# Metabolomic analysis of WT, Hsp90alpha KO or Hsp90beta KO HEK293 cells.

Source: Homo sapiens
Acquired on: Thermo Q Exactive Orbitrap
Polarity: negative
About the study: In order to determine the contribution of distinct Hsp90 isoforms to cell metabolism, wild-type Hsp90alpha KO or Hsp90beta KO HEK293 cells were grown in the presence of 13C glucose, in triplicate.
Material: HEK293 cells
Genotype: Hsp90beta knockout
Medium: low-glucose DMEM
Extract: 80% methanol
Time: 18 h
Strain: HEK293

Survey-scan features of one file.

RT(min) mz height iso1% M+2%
14.07 152.072 2.7e4 - -
14.07 175.025 2.6e4 - -
14.09 400.067 1.3e5 - -
14.09 373.066 7.4e4 - -
14.09 499.037 7.2e4 - -
14.09 139.051 6.4e4 - -
14.09 510.860 5.6e4 - -
14.09 640.984 5.2e4 - -
14.09 169.051 4.3e4 - -
14.09 86.738 4.2e4 - -
14.09 128.040 3.1e4 - -
14.09 119.054 2.8e4 - -
14.09 716.981 2.7e4 - -
14.09 147.049 2.6e4 - -
14.09 142.026 2.6e4 - -
14.11 423.042 2.8e5 13 -
14.11 521.020 2.2e5 15 -
14.11 403.009 1.1e5 - -
14.11 607.177 8.5e4 31 -
14.11 500.987 8.4e4 - -
14.11 219.563 6.3e4 - -
14.11 167.046 6.1e4 - -
14.11 543.002 4.9e4 - -
14.11 280.035 4.6e4 - -
14.11 75.773 3.0e4 - -
14.11 738.964 2.8e4 - -
14.11 111.045 2.5e4 - -
14.13 325.065 2.2e5 15 -
14.13 619.002 1.1e5 - -
14.13 318.094 3.1e4 - -
14.15 130.061 1.1e5 - -
14.17 434.864 9.8e4 - -
14.17 298.932 8.7e4 - -
14.17 473.072 5.8e4 - -
14.17 414.858 4.3e4 - -
14.17 232.902 3.4e4 - -
14.17 330.870 3.0e4 - -
14.17 296.895 2.9e4 - -
14.19 306.077 3.4e5 14 -
14.19 131.083 2.9e5 - -
